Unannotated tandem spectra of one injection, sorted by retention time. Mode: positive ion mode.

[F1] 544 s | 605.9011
226.9502:100 265.9642:90 603.4649:83 603.9149:40 197.9806:39 574.4064:39 604.0684:36 557.3443:32 347.2405:31 602.4524:29 409.7751:27 326.3670:26 375.2518:26 419.3668:26 545.3815:26 602.9623:26 603.9513:26 134.1366:25 566.9625:25 129.9938:24 484.1615:24 57.9915:23 267.1601:23 325.0930:23 267.9798:23 319.1856:23 365.1407:23 385.2517:23

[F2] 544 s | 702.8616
226.9523:100 699.4884:55 699.5404:45 700.5347:43 419.2464:32 158.9672:30 417.2214:27 698.9847:22 362.9263:19 700.4914:19 420.2449:18 701.1323:16 265.9622:16 430.9272:16 132.9830:15 120.0020:15 417.2962:15 682.1371:15 294.9757:14 633.4567:14 700.1020:14 122.0980:14 130.0526:14 84.8839:13 303.1636:13 573.9156:13 601.4155:13 683.4790:13

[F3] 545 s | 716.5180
712.9836:100 173.1550:70 712.4797:65 429.2860:54 713.4918:42 714.5391:42 713.9907:35 226.9495:32 214.1570:31 692.4706:30 715.0146:30 115.1115:26 647.5544:26 185.1365:22 714.9736:21 713.3535:18 272.1917:18 693.1392:18 689.4821:17 714.4622:17 716.5211:17 174.1591:15 543.3904:15 487.3234:15 603.4641:15 233.1753:15 447.8997:15 692.7873:14

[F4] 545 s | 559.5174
559.5198:100 263.1670:17 129.9911:16 95.0830:14 217.0787:13 492.9865:13 108.0405:12 277.1810:12 191.1422:11 264.1582:11 408.2661:11 475.3666:11 233.1122:11 90.9748:10 336.1818:10 375.2972:10 358.1506:10 485.8290:10 503.3812:9 557.5544:9 147.9599:9 259.0540:9 301.1719:9 185.0496:9 303.1491:9 226.9717:9 317.9078:9 285.1807:8

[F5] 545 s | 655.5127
655.5106:100 652.7844:29 653.0994:22 653.7833:21 225.1091:18 265.9542:17 343.2260:16 375.2587:15 587.4417:14 236.2316:13 373.2293:13 245.1284:12 149.0164:12 623.6638:12 258.2225:12 653.3993:12 650.9363:11 99.0382:11 609.7430:11 135.0014:11 361.2353:11 402.1855:11 652.4999:11 623.3261:11 653.4442:11 362.4195:10 333.1693:10 363.3286:10

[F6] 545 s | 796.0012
728.0098:100 727.5039:78 792.5330:60 728.5132:46 226.9532:40 793.5634:38 793.0395:31 729.0104:24 793.1834:21 265.9631:21 401.9395:20 727.0069:20 794.0358:19 362.9276:18 727.3966:18 317.8971:18 774.8450:17 400.1025:16 583.8853:16 762.9928:16 120.9884:15 757.5864:14 437.2007:14 227.9529:14 286.9363:14 539.3692:14 556.8600:14 775.8377:14

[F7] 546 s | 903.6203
903.6329:100 901.6368:53 362.9305:50 226.9516:49 498.9000:40 430.9173:39 899.7064:32 901.8384:24 785.5293:23 902.1018:22 867.6021:21 295.0024:21 824.7249:20 889.8623:19 900.6646:18 587.6586:17 167.1815:17 248.8380:17 883.2999:17 469.9176:16 764.4931:16 900.2995:16 243.9499:16 319.1855:16 873.3517:16 462.1964:16 515.2692:16 365.1406:16

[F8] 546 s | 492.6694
492.6638:100 218.9232:27 490.2472:23 453.3699:17 337.1003:16 224.9236:15 229.9769:15 275.1682:15 227.0280:15 257.1907:15 385.2426:15 491.1502:15 271.0898:14 450.9946:14 451.3832:14 489.7938:14 289.1732:13 450.1715:13 250.1345:12 218.0872:12 443.7393:12 489.3538:12 475.2743:12 406.7878:11 300.1988:11 129.9817:11

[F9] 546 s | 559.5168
559.5123:100 226.9511:17 556.7128:14 229.1333:13 233.1128:13 216.9141:13 301.0090:11 231.1031:10 516.4739:10 543.2449:10 283.1519:9 183.9579:9 306.2551:9 357.0441:9 404.2130:9 480.2729:8 155.8185:8 156.8628:8 252.8655:8 230.8039:8 435.1355:8 473.3557:8 181.9514:7 335.3064:7 358.2400:7 347.1414:6 557.4241:6

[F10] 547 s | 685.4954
685.4954:100 401.2297:76 683.4595:63 683.9625:44 682.4578:25 226.9491:24 402.2307:19 682.7784:17 683.7892:16 431.2863:14 655.5903:12 661.7554:12 619.5208:11 682.1013:11 429.2613:11 362.9249:10 618.4390:10 432.3401:10 153.1049:10 620.5573:10 656.5020:10 509.5063:10 652.4474:10 239.1681:10 659.1490:10 662.8403:10 361.2384:9 469.9440:9

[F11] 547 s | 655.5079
655.5109:100 653.4550:30 198.9872:25 653.9620:25 226.9539:22 653.0892:17 149.1763:15 619.8986:15 609.7119:14 129.9907:14 151.1085:14 517.3012:14 291.1514:13 387.9874:13 401.2320:13 545.3558:13 624.4421:13 632.4681:13 337.1003:13 403.2520:13 635.4021:13 432.3070:12 158.9794:12 617.9075:12 244.9846:12 390.4668:12 548.1084:12 583.9799:12

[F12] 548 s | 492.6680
492.6652:100 182.9073:20 221.1221:12 319.7992:12 235.0982:12 290.1442:12 490.3831:12 135.0125:11 224.9710:11 226.9479:10 433.9744:10 455.0234:10 356.9385:10 286.0703:9 265.1245:8 410.4009:8 205.1206:7

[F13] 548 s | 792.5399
727.5065:100 792.5369:68 728.0114:43 226.9539:39 728.4995:33 789.5669:27 790.0785:27 790.5850:20 265.9650:16 469.9219:15 158.9654:14 789.0630:14 789.9969:14 789.0993:13 362.9191:13 713.0110:13 789.8405:12 184.0009:12 729.0053:12 790.2374:12 713.9778:12 214.1492:11 766.0911:11 667.0598:11 783.1707:11 430.9129:11 434.9567:11 701.2244:11

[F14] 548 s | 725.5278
685.4313:100 722.5157:91 723.5643:82 721.5599:65 677.5212:62 722.4490:60 723.8174:60 723.6437:60 695.7219:58

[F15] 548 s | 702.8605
226.9493:100 430.9146:41 362.9241:41 699.4916:23 700.5099:23 294.9376:22 173.1503:21 129.9851:20 633.4993:18 365.1385:18 700.4834:17 669.9631:16 158.9618:16 701.0040:16 198.0204:15 691.4432:14 306.0459:14 634.5123:14 678.7693:13 533.1781:13 231.1982:12 265.9621:12 699.4330:12 701.1299:12 512.0408:12 638.4359:12 197.9720:11 364.9564:11

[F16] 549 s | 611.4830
609.4102:100 611.4865:93 609.7453:32 331.1974:26 379.2324:20 608.0834:20 609.0782:20 271.1471:19 140.0780:18 327.1962:18 132.9917:17 360.2153:17 249.1551:17 407.1572:16 609.3296:16 609.6763:16 608.3630:16 276.9758:15 608.8879:15 267.1555:15 371.2587:15 567.8845:15 296.1575:14 331.2264:14 339.1337:14 517.3651:14 128.1114:14 139.0772:14

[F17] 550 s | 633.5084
226.9502:100 633.5016:60 158.9628:50 631.4752:27 225.1102:23 347.2187:21 621.2275:17 560.8458:17 287.0575:17 257.0828:16 92.0038:16 630.4753:15 609.7574:15 90.9653:14 631.9626:14 301.2443:14 429.1095:14 609.4333:14 250.0784:13 317.1821:13 375.2383:13 405.2259:13 75.9304:13 238.8827:13 265.9614:13 609.0848:13 109.1034:12 360.2232:12

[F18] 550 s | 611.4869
611.4902:100 609.4103:71 609.7531:51 609.4860:21 135.0106:19 564.9173:19 600.7362:17 543.3712:16 241.0822:15 604.0306:15 567.3682:15 273.1668:14 413.2755:14 265.9646:13 567.8752:13 609.4529:13 533.3176:13 202.9908:13 359.2049:13 302.1834:13 193.8901:12 230.0497:12 372.2560:12 532.3169:12 197.0847:11 132.9872:11 271.1493:11 285.2746:11

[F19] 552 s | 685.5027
401.2293:100 685.4980:40 402.2340:26 683.4650:10 226.9503:10 403.2393:7 129.9840:7 399.2153:6 683.5248:6 682.9698:6 265.9662:5 680.8702:5 317.1736:5 362.9208:5 574.8807:5 401.3138:5 377.2390:5 219.0810:4 204.9387:4 361.2037:4 633.5691:4 288.0855:4 610.0903:4 343.2231:4 371.1743:4 437.2081:4 682.2875:4 682.9213:4

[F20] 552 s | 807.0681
805.5436:100 226.9535:58 265.9636:55 401.9344:44 362.9275:39 807.0602:32 158.9619:31 803.6179:29 804.5814:26 469.9212:25 430.9178:24 728.0034:24 804.0855:23 498.9039:21 713.4795:18 728.5092:18 804.6310:18 805.0997:18 740.6962:17 191.0648:16 653.4691:16 727.5192:16 803.5677:16 702.8272:16 560.3646:15 791.9837:15 123.0486:15 132.0759:15

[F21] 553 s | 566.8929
226.9512:100 158.9640:40 294.9428:21 362.9269:19 563.9007:17 563.4616:16 82.9291:14 564.4769:14 129.9840:13 132.9847:13 167.8478:13 365.1496:12 564.3777:11 175.1784:11 565.3348:11 281.2813:11 363.0133:11 123.1125:10 563.4299:10 118.0187:10 227.9531:10 295.0121:10 335.1828:10 216.8234:10 282.9848:10 430.9241:9 265.9545:9 228.9528:8

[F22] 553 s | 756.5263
756.5299:100 727.5093:48 728.0167:38 712.3804:18 226.9510:17 711.3712:14 754.0234:12 729.0272:10 216.9223:9 728.5140:8 401.2251:8 719.4871:8 365.1390:7 430.9121:7 752.6467:7 265.9620:7 737.7350:7 753.2634:7 137.1006:7 686.5054:6 399.2400:6 752.9609:6 753.0384:6 471.1316:6 753.0942:6 712.4961:6 447.9352:6 351.0845:6

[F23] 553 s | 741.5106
741.5135:100 265.9631:54 739.5153:22 362.9234:21 469.9278:20 226.9520:18 129.9879:18 485.2816:17 486.2863:15 739.6700:15 739.5833:14 554.3708:11 263.2509:11 220.0627:10 721.8074:10 108.0943:10 268.9666:10 249.1549:10 327.2364:10 686.4977:10 582.8864:10 151.1676:9 718.4998:9 521.3176:9 404.9100:9 415.2428:9 433.2390:9 198.9680:9

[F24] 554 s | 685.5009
401.2302:100 685.5012:52 402.2296:36 403.2433:12 226.9580:11 431.2821:10 682.4605:10 683.4736:9 683.9991:9 616.9036:8 158.9644:8 488.3790:8 76.0032:8 357.2255:8 400.2299:7 402.2734:7 597.5144:7 664.5942:7 109.0183:7 129.9866:7 227.8264:7 393.0380:7 404.2608:7 617.4352:7 659.4572:7 268.9959:7 318.1738:7 506.3873:6

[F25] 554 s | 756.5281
756.5288:100 727.5110:33 712.3832:18 711.3833:15 226.9560:10 728.0122:9 754.4852:8 158.9657:7 713.3790:7 753.4937:6 753.7445:6 742.4966:6 750.7339:6 753.5591:6 265.9642:6 712.2532:6 727.4127:6 365.1347:6 410.3063:5 701.5070:5 734.4910:5 732.3822:5 736.8018:5 735.1348:5 753.2598:5 753.1932:5 690.9918:5 670.7249:5

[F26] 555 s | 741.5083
741.5101:100 265.9635:31 739.5104:29 226.9528:24 430.9197:10 469.9282:9 633.5062:9 537.9232:8 485.2883:8 470.9292:8 739.5518:8 738.8211:7 445.3133:7 597.9915:7 498.9080:7 572.3061:7 676.2985:7 249.0673:6 197.9794:6 407.2868:6 113.8717:6 729.2589:6 158.9615:6 361.3003:6 419.2646:6 716.8216:6 719.5150:6 627.5043:6

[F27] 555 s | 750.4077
709.3799:100 711.3793:58 710.3832:45 693.3517:20 712.3848:19 331.1516:19 226.9553:17 694.3546:14 747.5156:13 725.1750:10 487.1769:9 713.3815:9 107.9683:9 471.1355:9 747.5920:9 746.5127:9 685.5059:8 653.3270:8 632.4365:8 696.3357:8 469.2784:7 573.2198:7 335.0718:7 706.5248:7 679.2983:7 748.5202:7 654.1120:7 339.1750:7

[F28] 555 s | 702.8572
226.9518:100 158.9637:29 690.4721:25 362.9301:20 227.9601:17 690.9739:15 699.4832:14 633.5050:13 265.9689:12 634.5047:12 635.5148:11 221.0375:11 686.1286:11 262.1425:10 495.1220:10 265.0352:10 443.2546:10 365.1465:9 642.0939:9 365.1166:9 701.1384:9 581.8840:9 669.4843:9 686.4672:9 157.0951:8 217.0819:8 266.9636:8 305.2201:8

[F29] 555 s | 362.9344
226.9514:100 361.2405:37 158.9638:35 231.1009:25 289.9019:25 312.9884:24 235.7829:23 176.0486:21 224.2212:21 176.1383:19 53.0177:19 329.1929:19 360.3837:19 256.9494:18 144.8921:18 243.0960:18 228.9506:17 159.9669:16 55.9710:15 305.1645:15 227.9527:15 230.0320:15 297.0694:15 320.1103:15 254.1266:14 347.1871:14 45.0694:13 335.2057:13

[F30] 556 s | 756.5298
756.5300:100 727.5026:8 711.3776:7 713.3881:5 712.3893:5 728.0053:4 265.9626:4 226.9544:4 754.2845:3 754.0191:3 301.1686:3 566.8905:2 719.5071:2 753.0382:2 129.9857:2 740.2165:2 753.2690:2 719.9875:2 753.7614:2 739.4971:2 753.4565:2 362.9348:2 754.9969:2 735.9702:2 734.8808:2 735.1686:2 754.1544:2 754.6349:2

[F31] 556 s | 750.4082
709.3801:100 711.3876:55 710.3884:52 712.3923:25 693.3489:22 694.3585:17 713.3801:15 331.1486:14 387.2074:11 487.1813:10 718.4793:9 219.0975:9 720.4833:9 107.9620:8 709.4860:8 251.0923:8 719.4816:8 695.3495:7 158.9642:7 747.0328:7 747.5978:7 471.1496:7 180.8084:7 631.4252:6 725.1827:6 213.0747:6 239.9629:6 299.0225:6

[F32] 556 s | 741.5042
741.5090:100 265.9633:32 739.5195:15 226.9532:14 362.9326:11 635.5193:8 294.9423:8 673.5004:8 401.9348:7 719.5215:7 722.4916:7 469.9334:7 739.0068:7 485.2904:7 411.3592:7 737.4922:7 161.0223:6 620.8614:6 723.8499:6 406.9374:6 707.5077:6 737.5300:6 243.0284:6 712.4937:6 248.0921:6 492.3202:6 440.9385:6 537.9642:6

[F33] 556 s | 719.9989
719.9932:100 226.9489:47 717.5227:40 397.2702:25 158.9655:23 362.9232:23 717.9942:21 716.5418:19 689.9880:14 543.8585:14 243.1834:13 272.2005:13 243.9396:13 592.4893:13 618.3963:12 267.1662:12 575.4020:12 601.4644:12 697.0892:12 297.3022:12 348.3047:12 279.0719:12 429.2912:12 716.4783:12 676.0807:11 682.7880:11 144.9830:11 430.9213:11

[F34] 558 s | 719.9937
719.9949:100 717.5004:38 226.9470:34 717.5692:27 717.9902:23 397.2735:22 678.1302:21 647.4308:15 717.0007:15 716.5210:14 239.7844:14 648.9345:14 114.9565:13 214.1618:13 717.4385:13 533.8650:13 711.0882:13 716.4756:13 522.9857:13 717.7906:13 341.7543:12 285.8597:12 158.9628:12 515.7709:12 672.7708:12 673.4467:12 267.1273:12 653.8931:12

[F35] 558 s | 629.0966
629.0966:100 317.1771:57 627.4564:26 347.2285:24 625.4370:23 226.9516:21 345.2002:19 625.4965:19 375.2634:18 604.4012:16 282.3471:15 627.5353:15 626.1101:14 430.9377:14 601.8976:14 175.0342:14 201.9868:14 627.3397:14 186.1334:13 458.4466:13 361.2662:13 468.8772:12 466.8255:12 559.5288:12 611.4142:12 156.9530:12 587.4275:12 204.9849:11

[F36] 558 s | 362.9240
158.9644:100 226.9532:79 90.9765:77 361.1985:61 217.0350:58 338.6916:52 163.0773:51 327.1719:51 119.0844:46 229.1070:44 333.2897:40 360.6541:39 121.0979:38 159.9693:37 203.0648:37 213.0894:36 270.2238:36 161.0173:35 361.0054:35 361.1566:35 336.1456:32 177.9958:30 243.1014:30 270.0408:30 355.2553:30 361.3073:30 277.2248:28 154.0838:27

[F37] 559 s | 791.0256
756.5277:100 757.0313:93 757.5345:34 758.0302:19 788.5714:16 379.9286:11 756.0131:11 226.9536:10 758.5284:10 430.9136:10 791.0330:10 789.0782:9 755.5167:9 757.1412:8 789.1137:8 158.9632:7 788.0777:7 315.0181:7 362.9288:7 788.6472:7 755.6238:6 702.7084:6 265.9629:6 789.1041:6 224.1051:5 757.4178:5 311.9198:5 744.8882:5

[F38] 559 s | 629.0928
317.1726:100 629.0916:59 626.5026:17 625.5066:15 319.2283:13 226.9551:13 347.2172:13 158.9618:12 558.4697:12 375.2598:12 558.5113:12 345.1983:11 318.1774:11 627.5392:11 626.9180:10 627.4547:9 321.0859:9 354.9144:9 228.2861:8 619.0250:8 129.9876:8 316.3147:8 319.1785:8 250.2204:8 133.1067:8 320.8792:8 375.2900:7 301.2172:7

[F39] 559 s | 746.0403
709.3854:100 742.5098:47 742.0119:37 710.3815:32 744.5325:31 743.5651:23 743.0064:20 226.9509:20 741.4913:16 744.1710:15 489.3090:14 743.5241:13 725.4886:13 371.2448:11 265.9662:11 429.2916:11 119.0823:10 715.5037:10 487.3137:10 491.0640:10 173.1524:10 214.1551:10 733.4698:9 371.2779:9 725.2155:9 153.1055:9 601.4102:9 420.8909:9

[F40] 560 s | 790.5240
756.5297:100 757.0337:58 757.5327:42 226.9505:16 758.0306:14 787.6209:7 787.5780:6 362.9375:6 756.6464:6 787.5596:4 788.5801:4 757.1360:4 712.1501:3 787.5964:3 337.2043:3 265.9646:3 758.5374:3 788.9889:3 787.8571:3 735.1302:3 472.2987:3 744.8401:3 256.9688:3 445.3306:3 498.8977:3 757.7290:3 786.5615:3 788.6542:3

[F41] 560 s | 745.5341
709.3817:100 742.5107:65 741.5132:60 742.0117:52 226.9521:48 745.5286:44 743.5385:34 265.9641:32 743.0088:30 724.8361:21 268.9639:20 742.5615:20 173.1534:19 487.3284:18 304.9715:17 720.4813:17 545.3585:16 185.1340:16 591.3874:15 721.8678:15 690.4977:14 742.1453:14 545.6558:14 709.4964:13 725.5375:13 713.5152:13 725.1681:13 272.1956:13

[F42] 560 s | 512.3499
512.3509:100 165.0879:18 465.1992:18 129.9868:17 176.0435:17 53.9602:16 186.8941:15 158.9627:15 217.0382:15 283.2772:15 226.9506:14 379.1121:14 442.2892:14 107.9684:13 259.0994:13 429.1107:12 188.9495:12 193.0885:12 267.2025:12 353.2011:12 354.2108:12 243.9412:11 249.2214:11 228.2292:10 510.4137:10 227.9590:10

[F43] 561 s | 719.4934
719.4916:100 717.5003:77 226.9496:42 715.5795:40 717.5590:38 716.1644:36 243.9528:34 716.5225:34 698.4879:26 647.4318:23 715.5258:22 265.9607:22 499.3039:22 351.0256:21 706.4833:21 126.9621:20 407.2341:20 716.5712:20 158.9623:19 203.0594:19 353.0516:19 702.1294:19 318.9482:19 430.9121:19 715.6995:19 684.9579:19 695.4115:19 717.3336:18

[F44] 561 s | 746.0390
709.3822:100 744.1824:62 173.1548:52 742.5164:46 742.0042:44 231.1982:43 744.5336:42 214.1550:42 743.0049:41 265.9648:41 743.5436:37 115.1129:36 272.1998:29 724.8267:28 226.9557:26 243.1758:25 174.1556:23 676.4442:23 742.1434:22 712.4742:20 430.9406:19 173.1894:19 429.2772:19 743.7072:19 266.9740:18 461.4399:18 711.4692:18 331.8460:18

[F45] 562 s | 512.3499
512.3517:100 510.2799:20 226.9507:19 329.9145:17 264.9215:15 443.2002:14 466.0301:14 134.9968:14 373.1353:14 158.9672:13 243.9503:13 509.4369:13 404.7379:13 457.0124:12 505.9230:12 221.9635:12 252.8756:11 321.9019:11 132.9873:10 307.9704:10 354.9311:10 509.3505:10 376.9671:9 237.9861:9 316.1339:9 493.9715:9 129.9911:9 353.0956:9

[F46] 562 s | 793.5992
757.0299:100 756.5292:57 757.5336:26 793.5996:22 758.0319:18 758.5330:5 755.5040:3 759.0208:3 770.1722:3 747.5053:3 630.5500:3 755.9562:3 184.8900:3 482.3029:3 738.5074:3 291.1589:2 631.5598:2 179.0505:2 790.2402:2 245.9791:2 762.6632:2 265.9751:2 149.0212:2 417.2509:2 547.3465:2 226.9527:2 389.2467:2 660.9643:2

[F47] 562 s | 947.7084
226.9528:100 947.6944:90 469.9259:82 945.6556:64 537.9088:34 884.6679:28 401.9344:28 883.6643:27 498.9057:26 792.5959:24 944.6415:24 916.0983:22 910.9234:21 757.0009:20 362.9289:19 315.2329:19 757.5289:19 870.5624:19 692.8425:18 909.1298:18 430.9178:18 882.6567:18 839.8182:17 121.9330:17 129.9888:17 488.2207:17 210.8540:16 310.8526:16

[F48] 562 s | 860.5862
792.5938:100 793.5988:64 858.6384:25 857.6911:23 175.0367:22 265.9645:21 362.9181:20 857.1050:19 226.9531:18 603.3923:18 757.0325:17 794.5933:17 654.4518:16 857.6280:16 814.5761:15 858.6235:15 465.2324:14 430.9225:14 488.3145:14 794.6208:14 852.5733:13 719.4792:13 735.4896:13 758.0462:13 794.5112:13 197.9755:13 407.2501:13 686.1328:13

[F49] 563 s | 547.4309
263.1624:100 264.1570:41 545.4034:22 547.4351:18 265.1659:12 291.0926:12 206.0752:9 205.0745:9 264.2891:9 149.0300:8 395.2818:8 427.2265:8 507.3387:8 203.0293:8 245.1175:8 226.9583:7 219.8017:6 287.1535:6 545.4373:6 483.9911:5 146.8315:5

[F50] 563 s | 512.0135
512.0103:100 129.9871:17 188.8112:15 140.9613:12 508.8716:12 239.0626:11 158.9586:11 337.1538:11 373.0869:11 378.1858:11 363.9292:10 316.8961:10 107.9675:10 175.9628:9 238.9888:9 306.9851:9 417.9960:9 200.0763:9 453.2635:9 198.9836:9 244.7569:9 446.1369:9 233.0288:8 236.9918:8 447.2002:8 510.4160:8 227.1440:8 226.9549:8

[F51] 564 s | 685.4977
685.4943:100 401.2295:63 402.2303:29 226.9508:19 683.5170:15 683.4713:13 213.1081:10 375.2126:9 682.4451:9 629.7331:9 682.7606:9 681.9643:8 654.9769:8 637.2255:8 668.4299:8 363.7130:8 683.1315:8 642.6080:7 682.9548:7 129.9902:7 343.1428:7 431.2413:7 608.8555:7 682.8228:7 197.9723:7 533.3727:7 149.9417:7 499.8684:7

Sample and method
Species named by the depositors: Homo sapiens
Acquired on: maXis
Study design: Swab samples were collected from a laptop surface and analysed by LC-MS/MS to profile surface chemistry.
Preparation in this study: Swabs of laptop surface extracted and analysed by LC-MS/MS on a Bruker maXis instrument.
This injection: setting: laptop surface; material: laptop surface swab
Study: laptop v3
